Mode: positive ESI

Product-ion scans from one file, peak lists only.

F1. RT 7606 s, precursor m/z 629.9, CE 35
```text
- 381.5 (30);
- 384.0 (71);
- 401.8 (51);
- 419.4 (38);
- 566.1 (28);
- 611.6 (45);
- 612.4 (37);
- 620.8 (34);
- 627.4 (68);
- 629.9 (100)
```

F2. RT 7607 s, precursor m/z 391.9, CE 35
```text
- 211.1 (27);
- 308.2 (27);
- 310.4 (20);
- 315.2 (100);
- 318.0 (36);
- 322.0 (23);
- 333.0 (30);
- 363.3 (29);
- 373.3 (22);
- 389.2 (21)
```

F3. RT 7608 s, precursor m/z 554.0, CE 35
```text
- 466.2 (66);
- 467.7 (70);
- 474.3 (69);
- 493.1 (91);
- 535.9 (63);
- 538.0 (80);
- 539.3 (100);
- 541.8 (66);
- 550.2 (62);
- 554.1 (83)
```

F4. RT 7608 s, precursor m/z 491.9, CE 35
```text
- 179.0 (39);
- 400.7 (29);
- 401.9 (24);
- 403.3 (100);
- 419.9 (26);
- 420.7 (45);
- 473.3 (32);
- 474.2 (24);
- 483.1 (28);
- 492.2 (66)
```

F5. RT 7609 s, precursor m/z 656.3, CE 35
```text
- 369.3 (5);
- 431.3 (5);
- 543.3 (100);
- 544.3 (10);
- 599.3 (73);
- 637.8 (11);
- 638.5 (16);
- 640.1 (11);
- 641.0 (14);
- 656.0 (18)
```

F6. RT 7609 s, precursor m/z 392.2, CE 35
```text
- 194.9 (9);
- 307.0 (9);
- 315.2 (100);
- 328.6 (13);
- 333.0 (23);
- 337.0 (44);
- 364.6 (9);
- 366.9 (10);
- 375.4 (9);
- 376.3 (9)
```

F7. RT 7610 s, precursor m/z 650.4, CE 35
```text
- 333.3 (4);
- 335.3 (6);
- 337.3 (6);
- 352.8 (10);
- 353.9 (9);
- 355.0 (21);
- 384.1 (6);
- 401.3 (5);
- 631.5 (100);
- 632.6 (31)
```

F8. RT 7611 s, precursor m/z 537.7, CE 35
```text
- 280.2 (12);
- 282.2 (70);
- 298.9 (19);
- 300.0 (100);
- 309.3 (13);
- 326.9 (66);
- 519.2 (29);
- 520.5 (13);
- 521.2 (77);
- 522.2 (38)
```

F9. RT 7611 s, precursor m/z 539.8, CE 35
```text
- 311.4 (16);
- 495.3 (30);
- 497.3 (69);
- 500.6 (19);
- 519.0 (18);
- 521.4 (63);
- 522.9 (100);
- 524.9 (29);
- 530.2 (25);
- 531.3 (28)
```

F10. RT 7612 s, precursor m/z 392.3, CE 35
```text
- 315.1 (13);
- 322.1 (5);
- 329.3 (5);
- 334.1 (4);
- 336.1 (5);
- 337.1 (100);
- 349.2 (4);
- 364.1 (4);
- 373.6 (9);
- 388.3 (5)
```

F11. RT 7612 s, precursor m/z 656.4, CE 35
```text
- 431.2 (12);
- 543.3 (100);
- 544.2 (26);
- 599.3 (61);
- 600.2 (4);
- 637.7 (15);
- 638.4 (24);
- 640.3 (17);
- 641.2 (13);
- 656.1 (28)
```

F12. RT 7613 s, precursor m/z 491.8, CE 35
```text
- 178.9 (26);
- 401.4 (34);
- 403.1 (100);
- 418.7 (27);
- 420.4 (40);
- 434.7 (29);
- 467.5 (19);
- 473.4 (31);
- 474.4 (29);
- 492.1 (68)
```

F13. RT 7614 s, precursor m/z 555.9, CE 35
```text
- 375.2 (50);
- 436.1 (100);
- 441.1 (74);
- 442.2 (52);
- 483.3 (84);
- 500.5 (97);
- 538.4 (70);
- 539.1 (50);
- 541.3 (61);
- 551.4 (61)
```

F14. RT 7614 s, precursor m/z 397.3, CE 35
```text
- 310.2 (17);
- 311.1 (18);
- 325.3 (32);
- 337.4 (46);
- 353.1 (18);
- 354.4 (40);
- 355.2 (100);
- 385.2 (20);
- 394.0 (29);
- 397.0 (40)
```

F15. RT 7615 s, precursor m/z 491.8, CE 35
```text
- 379.2 (14);
- 384.1 (19);
- 402.2 (27);
- 403.0 (100);
- 420.5 (38);
- 435.1 (21);
- 473.3 (40);
- 474.3 (28);
- 489.1 (15);
- 492.0 (61)
```

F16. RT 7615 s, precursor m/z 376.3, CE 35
```text
- 225.7 (14);
- 292.2 (18);
- 310.1 (17);
- 312.1 (10);
- 335.4 (12);
- 353.2 (12);
- 358.1 (18);
- 360.1 (100);
- 365.8 (9);
- 371.0 (16)
```

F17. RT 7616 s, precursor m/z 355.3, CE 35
```text
- 267.1 (23);
- 269.1 (7);
- 284.9 (100);
- 339.1 (5)
```

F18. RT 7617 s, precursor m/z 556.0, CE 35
```text
- 442.0 (50);
- 443.2 (56);
- 446.3 (40);
- 483.4 (44);
- 493.5 (56);
- 500.2 (80);
- 530.3 (37);
- 537.6 (41);
- 541.2 (61);
- 555.6 (100)
```

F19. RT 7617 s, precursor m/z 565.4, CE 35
```text
- 308.3 (11);
- 309.4 (15);
- 310.1 (94);
- 326.7 (32);
- 327.7 (100);
- 353.2 (19);
- 354.1 (31);
- 355.1 (12);
- 509.3 (54);
- 565.1 (43)
```

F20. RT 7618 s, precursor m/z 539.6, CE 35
```text
- 310.4 (31);
- 483.1 (41);
- 495.4 (54);
- 500.9 (40);
- 518.3 (42);
- 521.1 (72);
- 522.1 (54);
- 523.1 (100);
- 530.1 (71);
- 540.0 (44)
```

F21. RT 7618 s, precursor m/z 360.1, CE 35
```text
- 287.1 (28);
- 288.0 (56);
- 289.0 (43);
- 290.0 (59);
- 295.8 (21);
- 317.1 (27);
- 341.4 (100);
- 348.2 (36);
- 356.1 (24);
- 357.0 (36)
```

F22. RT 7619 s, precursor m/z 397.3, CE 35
```text
- 182.9 (17);
- 326.7 (21);
- 337.3 (67);
- 339.1 (18);
- 353.2 (19);
- 354.9 (100);
- 356.2 (18);
- 379.4 (30);
- 385.8 (21);
- 388.9 (23)
```

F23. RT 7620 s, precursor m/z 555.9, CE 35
```text
- 442.5 (41);
- 482.9 (46);
- 499.4 (67);
- 500.3 (79);
- 511.5 (60);
- 537.4 (56);
- 538.4 (74);
- 539.2 (46);
- 546.4 (50);
- 555.7 (100)
```

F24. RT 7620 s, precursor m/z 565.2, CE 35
```text
- 308.3 (24);
- 309.4 (38);
- 310.2 (100);
- 326.2 (17);
- 327.0 (38);
- 327.9 (57);
- 352.9 (22);
- 354.1 (40);
- 509.5 (25);
- 565.0 (44)
```

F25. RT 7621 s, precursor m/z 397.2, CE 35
```text
- 310.1 (26);
- 311.1 (29);
- 327.1 (31);
- 337.3 (100);
- 353.1 (44);
- 354.1 (30);
- 355.1 (99);
- 379.3 (64);
- 388.4 (27);
- 397.4 (37)
```

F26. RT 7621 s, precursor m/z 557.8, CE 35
```text
- 313.2 (88);
- 486.0 (39);
- 501.3 (59);
- 502.4 (55);
- 515.7 (44);
- 539.3 (61);
- 540.2 (72);
- 541.2 (45);
- 542.2 (100);
- 558.0 (71)
```

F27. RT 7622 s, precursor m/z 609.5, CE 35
```text
- 295.3 (39);
- 310.3 (31);
- 313.7 (34);
- 352.3 (37);
- 370.9 (30);
- 386.8 (31);
- 388.1 (31);
- 552.6 (36);
- 584.9 (79);
- 591.2 (100)
```

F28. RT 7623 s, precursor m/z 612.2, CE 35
```text
- 313.0 (14);
- 355.2 (37);
- 356.3 (22);
- 373.4 (16);
- 484.3 (15);
- 593.5 (28);
- 594.6 (20);
- 595.9 (31);
- 610.7 (30);
- 611.9 (100)
```

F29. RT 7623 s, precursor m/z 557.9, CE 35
```text
- 245.2 (31);
- 313.3 (60);
- 500.1 (31);
- 501.3 (61);
- 539.2 (39);
- 539.8 (41);
- 540.6 (42);
- 542.1 (100);
- 543.1 (29);
- 558.2 (42)
```

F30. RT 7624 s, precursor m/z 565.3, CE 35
```text
- 308.2 (20);
- 309.4 (20);
- 310.2 (100);
- 326.1 (15);
- 326.9 (25);
- 327.8 (77);
- 353.3 (8);
- 354.2 (21);
- 509.3 (12);
- 565.1 (21)
```
